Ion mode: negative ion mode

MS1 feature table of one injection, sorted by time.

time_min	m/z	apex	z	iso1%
9.32	101.967	7.1e0	-	-
9.32	169.873	6.8e0	-	-
9.34	145.901	1.4e1	-	-
9.34	320.753	8.1e0	-	-
9.34	246.938	7.1e0	-	-
9.34	190.932	5.1e0	-	-
9.35	184.886	5.1e0	-	-
9.37	172.863	3.0e0	-	-
9.39	340.871	3.0e0	-	-
9.40	306.786	8.1e0	-	-
9.42	143.903	1.2e1	-	-
9.42	142.898	9.5e0	-	-
9.42	236.869	3.0e0	-	-
9.44	144.878	1.1e1	-	-
9.44	318.741	4.6e0	-	-
9.45	102.967	8.1e0	-	-
9.47	168.988	6.1e0	-	-
9.47	220.832	6.1e0	-	-
9.49	112.985	7.1e0	-	-
9.49	103.924	6.1e0	-	-
9.51	145.897	1.1e1	-	-
9.51	146.936	8.1e0	-	-
9.52	218.829	6.1e0	-	-
9.52	309.779	4.1e0	-	-
9.54	184.890	5.0e0	-	-
9.56	244.852	1.5e1	-	-
9.56	242.861	7.1e0	-	-
9.56	246.940	6.1e0	-	-
9.56	320.748	6.1e0	-	-
9.57	188.890	8.1e0	-	-
9.57	136.895	6.1e0	-	-
9.59	101.969	7.1e0	-	-
9.61	344.852	5.9e0	-	-
9.61	187.894	5.1e0	-	-
9.61	542.728	5.1e0	-	-
9.66	142.887	1.1e1	-	-
9.68	178.847	1.3e1	-	-
9.69	303.785	7.1e0	-	-
9.69	298.791	5.1e0	-	-
9.71	216.856	8.1e0	-	-
9.71	187.894	5.1e0	-	-
9.73	229.182	5.1e0	-	-
9.74	112.984	1.1e1	-	-
9.74	308.785	8.6e0	-	-
9.76	302.790	6.1e0	-	-
9.76	163.887	6.1e0	-	-
9.83	190.887	1.2e1	-	-
9.83	114.939	1.0e1	-	-
9.83	429.802	5.1e0	-	-
9.83	218.821	4.1e0	-	-
9.85	304.792	9.1e0	-	-
9.85	136.896	6.1e0	-	-
9.85	158.940	4.7e0	-	-
9.85	192.894	4.1e0	-	-
9.86	125.929	7.1e0	-	-
9.88	208.828	6.1e0	-	-
9.90	270.867	1.1e1	-	-
9.93	240.864	8.1e0	-	-
9.93	101.973	5.1e0	-	-
9.93	101.939	4.8e0	-	-
9.95	401.807	8.1e0	-	-
9.96	245.867	4.1e0	-	-
10.00	102.931	6.1e0	-	-
10.00	245.818	4.1e0	-	-
10.02	260.819	1.2e1	-	-
10.02	187.885	9.1e0	-	-
10.02	542.752	5.1e0	-	-
10.05	118.929	8.1e0	-	-
10.07	137.009	1.0e1	-	-
10.07	145.902	7.1e0	-	-
10.08	104.935	6.4e0	-	-
10.12	112.987	8.1e0	-	-
10.15	418.796	6.1e0	-	-
10.17	234.822	4.1e0	-	-
10.19	112.981	5.6e0	-	-
10.20	258.828	9.1e0	-	-
10.25	148.897	8.4e0	-	-
10.25	154.943	8.1e0	-	-
10.31	145.900	1.1e1	-	-
10.32	103.918	9.1e0	-	-
10.34	148.901	1.2e1	-	-
10.34	136.895	9.1e0	-	-
10.34	246.935	8.1e0	-	-
10.36	134.892	1.0e1	-	-
10.36	202.893	1.0e1	-	-
10.37	134.897	8.1e0	-	-
10.39	101.967	1.2e1	-	-
10.39	304.780	5.1e0	-	-
10.41	260.809	9.1e0	-	-
10.42	146.932	1.1e1	-	-
10.42	300.780	6.1e0	-	-
10.42	496.726	4.1e0	-	-
10.42	101.925	3.0e0	-	-
10.54	348.865	3.0e0	-	-
10.58	112.985	1.1e1	-	-
10.58	270.870	1.0e1	-	-
10.58	201.894	1.0e1	-	-
10.58	339.203	8.1e0	-	-
10.61	114.934	1.0e1	-	-
10.63	140.900	1.4e1	-	-
10.65	167.975	4.1e0	-	-
10.68	125.929	8.1e0	-	-
10.71	102.938	1.3e1	-	-
10.71	145.899	9.1e0	-	-
10.71	187.887	7.1e0	-	-
10.73	102.967	6.1e0	-	-
10.75	118.925	1.1e1	-	-
10.76	305.789	7.1e0	-	-
10.78	344.859	1.1e1	-	-
10.78	184.890	7.1e0	-	-
10.82	142.891	1.4e1	-	-
10.82	123.970	5.1e0	-	-
10.82	104.932	4.1e0	-	-
10.83	101.970	6.1e0	-	-
10.85	199.848	4.1e0	-	-
10.87	154.947	5.1e0	-	-
10.88	101.936	6.1e0	-	-
10.90	262.814	1.2e1	-	-
10.90	176.856	1.1e1	-	-
10.92	244.854	8.1e0	-	-
10.93	202.892	7.1e0	-	-
10.95	117.929	1.5e1	-	-
10.97	137.009	1.4e1	-	-
10.97	501.130	9.1e0	-	-
10.97	219.846	6.1e0	-	-
10.97	300.781	4.1e0	-	-
10.99	485.284	9.1e0	-	-
11.00	304.786	4.1e0	-	-
11.02	144.890	1.6e1	-	-
11.02	143.901	1.2e1	-	-
11.02	199.848	4.1e0	-	-
11.05	103.920	6.1e0	-	-
11.07	118.930	8.1e0	-	-
11.07	216.851	3.0e0	-	-
11.12	112.986	1.3e1	-	-
11.14	101.969	7.1e0	-	-
11.14	250.863	3.0e0	-	-
11.16	176.855	1.4e1	-	-
11.19	145.901	1.3e1	-	-
11.19	181.895	4.1e0	-	-
11.19	158.942	3.0e0	-	-
11.21	134.892	1.0e1	-	-
11.22	174.861	1.3e1	-	-
11.22	277.152	1.2e1	-	-
11.22	202.896	1.0e1	-	-
11.26	114.937	6.9e0	-	-
11.26	320.755	5.1e0	-	-
11.27	143.898	1.1e1	-	-
11.27	188.887	7.1e0	-	-
11.27	301.785	3.0e0	-	-
11.33	158.896	1.5e1	-	-
11.33	144.920	1.5e1	-	-
11.34	118.930	9.1e0	-	-
11.34	136.892	7.1e0	-	-
11.34	154.946	6.1e0	-	-
11.36	265.141	1.2e1	-	-
11.36	148.901	8.1e0	-	-
11.39	501.148	4.1e0	-	-
11.41	265.146	1.5e1	-	-
11.43	104.933	5.1e0	-	-
11.46	176.853	1.4e1	-	-
11.46	118.927	9.0e0	-	-
11.48	125.930	7.1e0	-	-
11.50	144.919	7.2e0	-	-
11.50	186.887	5.1e0	-	-
11.51	112.988	1.5e1	-	-
11.51	102.942	1.4e1	-	-
11.53	250.946	6.1e0	-	-
11.55	169.882	1.3e1	-	-
11.56	134.892	8.1e0	-	-
11.58	240.861	6.1e0	-	-
11.58	166.890	3.1e0	-	-
11.60	101.936	1.0e1	-	-
11.61	142.890	1.4e1	-	-
11.68	201.899	7.5e0	-	-
11.70	198.897	7.1e0	-	-
11.70	245.812	4.1e0	-	-
11.72	344.861	7.1e0	-	-
11.72	145.899	7.0e0	-	-
11.73	117.932	1.3e1	-	-
11.73	112.985	1.0e1	-	-
11.75	140.899	1.2e1	-	-
11.75	240.865	7.1e0	-	-
11.77	143.898	1.3e1	-	-
11.78	104.930	8.1e0	-	-
11.82	713.203	5.1e0	-	-
11.84	148.901	1.0e1	-	-
11.85	259.822	9.4e0	-	-
11.85	136.896	7.1e0	-	-
11.85	699.446	6.3e0	-	-
11.89	337.213	1.2e1	-	-
11.90	140.903	1.3e1	-	-
11.92	154.949	6.1e0	-	-
11.92	175.861	4.1e0	-	-
11.94	134.896	9.1e0	-	-
11.94	167.881	5.1e0	-	-
11.95	148.903	1.2e1	-	-
11.95	114.936	1.1e1	-	-
11.99	144.920	7.1e0	-	-
11.99	270.866	7.1e0	-	-
11.99	172.957	3.0e0	-	-
12.01	137.008	1.1e1	-	-
12.01	136.890	7.1e0	-	-
12.02	178.843	1.2e1	-	-
12.02	143.896	1.0e1	-	-
12.02	202.894	9.2e0	-	-
12.02	264.820	4.5e0	-	-
12.04	262.822	9.1e0	-	-
12.07	102.935	1.2e1	-	-
12.09	337.202	7.1e0	-	-
12.12	167.874	7.1e0	-	-
12.12	169.876	6.7e0	-	-
12.14	102.961	1.0e1	-	-
12.14	167.967	3.0e0	-	-
12.16	145.901	6.1e0	-	-
12.21	201.897	6.3e0	-	-
12.23	102.938	1.4e1	-	-
12.23	112.983	1.1e1	-	-
12.23	125.927	6.1e0	-	-
12.24	143.902	8.1e0	-	-
12.31	137.008	1.1e1	-	-
12.36	134.897	1.5e1	-	-
12.36	136.896	1.2e1	-	-
12.36	101.933	6.1e0	-	-
12.38	240.862	8.1e0	-	-
12.40	344.862	9.1e0	-	-
12.41	199.848	9.1e0	-	-
12.46	142.885	1.3e1	-	-
12.46	311.168	6.6e0	-	-
12.48	201.887	7.6e0	-	-
12.50	125.931	9.1e0	-	-
12.50	190.888	6.1e0	-	-
12.52	136.893	9.1e0	-	-
12.57	137.012	8.7e0	-	-
12.58	169.876	1.1e1	-	-
12.60	198.897	1.1e1	-	-
12.60	270.861	8.1e0	-	-
12.60	102.966	7.1e0	-	-
12.62	101.926	3.0e0	-	-
12.63	158.894	1.4e1	-	-
12.63	342.850	8.1e0	-	-
12.63	148.900	6.1e0	-	-
12.65	142.887	1.3e1	-	-
12.65	118.927	1.0e1	-	-
12.67	143.901	1.4e1	-	-
12.69	169.882	8.2e0	-	-
12.70	201.894	1.1e1	-	-
12.70	240.867	6.1e0	-	-
12.72	146.940	1.0e1	-	-
12.72	265.152	7.1e0	-	-
12.72	125.929	5.1e0	-	-
12.74	140.900	1.1e1	-	-
12.74	114.936	8.1e0	-	-
12.74	186.937	4.1e0	-	-
12.75	167.878	7.7e0	-	-
12.79	713.177	5.1e0	-	-
12.80	118.926	9.5e0	-	-
12.82	190.889	7.1e0	-	-
12.82	101.937	4.1e0	-	-
12.82	113.921	3.0e0	-	-
12.84	137.007	1.1e1	-	-
12.84	134.897	1.1e1	-	-
12.84	172.867	4.1e0	-	-
12.86	104.927	5.1e0	-	-
12.87	148.903	8.1e0	-	-
12.89	174.863	1.1e1	-	-
12.89	125.899	4.1e0	-	-
12.89	189.852	3.0e0	-	-
12.91	258.815	5.7e0	-	-
12.92	158.894	1.5e1	-	-
12.92	144.893	1.4e1	-	-
12.92	125.869	4.1e0	-	-
12.96	114.933	8.1e0	-	-
12.96	242.862	5.1e0	-	-
12.96	381.232	4.1e0	-	-
12.99	180.840	7.1e0	-	-
12.99	344.862	6.1e0	-	-
13.01	144.924	8.1e0	-	-
13.01	297.253	3.0e0	-	-
13.03	198.897	8.1e0	-	-
13.03	145.899	6.1e0	-	-
13.04	142.885	1.2e1	-	-
13.04	102.933	7.1e0	-	-
13.08	117.930	1.6e1	-	-
13.09	240.864	5.1e0	-	-
13.13	101.934	7.1e0	-	-
13.14	102.968	5.1e0	-	-
13.18	138.891	5.1e0	-	-
13.18	176.897	3.0e0	-	-
13.20	158.895	1.5e1	-	-
13.20	134.896	1.2e1	-	-
13.21	162.839	4.1e0	-	-
13.23	178.849	1.3e1	-	-
13.25	137.007	1.1e1	-	-
13.25	104.932	5.1e0	-	-
13.26	925.232	5.4e0	-	-
13.30	101.970	4.1e0	-	-
13.33	167.876	8.1e0	-	-
13.35	118.932	7.1e0	-	-
13.40	145.898	8.1e0	-	-
13.45	156.892	1.4e1	-	-
13.47	144.922	1.3e1	-	-
13.47	123.903	3.0e0	-	-
13.49	101.971	8.1e0	-	-
13.50	140.899	9.1e0	-	-
13.54	114.938	1.1e1	-	-
13.54	486.288	9.1e0	-	-
13.54	167.878	6.1e0	-	-
13.55	736.473	8.3e0	-	-
13.57	161.898	1.4e1	-	-
13.59	104.928	3.4e0	-	-
13.60	638.163	5.1e0	-	-
13.62	293.191	7.1e0	-	-
13.64	118.927	1.2e1	-	-
13.66	143.897	1.1e1	-	-
13.67	311.165	1.5e1	-	-
13.67	713.168	1.0e1	-	-
13.67	381.239	9.1e0	-	-
13.69	201.893	1.0e1	-	-
13.69	102.966	7.1e0	-	-
13.74	143.898	8.6e0	-	-
13.74	342.867	6.1e0	-	-
13.76	137.009	1.5e1	-	-
13.76	134.899	1.1e1	-	-
13.76	136.890	6.8e0	-	-
13.76	113.930	4.1e0	-	-
13.81	325.186	1.0e1	-	-
13.83	176.851	1.3e1	-	-
13.84	486.287	8.1e0	-	-
13.86	202.893	5.1e0	-	-
13.86	770.566	3.0e0	-	-
13.89	123.903	9.1e0	-	-
13.89	101.938	7.1e0	-	-
13.89	637.159	6.9e0	-	-
13.89	119.918	4.1e0	-	-
13.91	146.928	7.8e0	-	-
13.91	184.885	7.1e0	-	-
13.93	244.869	6.1e0	-	-
13.94	144.923	1.2e1	-	-
13.98	143.896	8.1e0	-	-
13.98	221.840	6.1e0	-	-
14.00	134.894	1.3e1	-	-
14.00	169.878	9.1e0	-	-
14.00	113.926	5.1e0	-	-
14.01	136.895	1.2e1	-	-
14.01	140.902	8.1e0	-	-
14.03	138.893	5.1e0	-	-
14.05	102.933	9.3e0	-	-
14.06	167.877	5.1e0	-	-
14.08	381.234	8.1e0	-	-
14.08	101.969	7.1e0	-	-
14.08	136.892	7.1e0	-	-
14.10	161.895	1.4e1	-	-
14.10	713.186	1.3e1	-	-
14.10	176.848	1.1e1	-	-
14.10	311.166	1.0e1	-	-
14.11	198.894	1.3e1	-	-
14.11	137.008	5.1e0	-	-
14.13	158.893	1.3e1	-	-
14.13	102.936	1.1e1	-	-
14.17	159.892	1.4e1	-	-
14.17	101.933	6.1e0	-	-
14.18	429.280	6.1e0	-	-
14.22	136.897	9.1e0	-	-
14.23	137.004	5.1e0	-	-
14.27	143.898	1.0e1	-	-
14.27	190.891	6.1e0	-	-
14.28	144.888	1.4e1	-	-
14.28	178.842	1.2e1	-	-
14.30	518.981	7.1e0	-	-
14.30	180.852	6.1e0	-	-
14.32	146.898	1.4e1	-	-
14.32	101.934	9.1e0	-	-
14.32	125.930	8.2e0	-	-
14.32	127.933	6.1e0	-	-
14.32	244.858	6.1e0	-	-
14.32	926.203	4.1e0	-	-
14.35	169.879	1.1e1	-	-
14.37	145.899	8.9e0	-	-
14.39	102.938	1.1e1	-	-
14.39	171.875	6.1e0	-	-
14.40	199.850	1.0e1	-	-
14.42	118.924	1.2e1	-	-
14.45	299.250	7.1e0	-	-
14.47	146.898	1.4e1	-	-
14.47	182.988	7.1e0	-	-
14.52	167.880	9.1e0	-	-
14.52	140.898	7.1e0	-	-
14.52	171.883	6.1e0	-	-
14.56	136.895	8.1e0	-	-
14.57	836.435	5.1e0	-	-
14.61	125.932	8.1e0	-	-
14.61	201.891	6.6e0	-	-
14.62	164.898	1.6e1	-	-
14.62	114.939	8.8e0	-	-
14.62	101.935	8.1e0	-	-
14.62	180.852	7.1e0	-	-
14.68	154.945	6.1e0	-	-
14.69	118.929	1.3e1	-	-
14.69	714.181	8.8e0	-	-
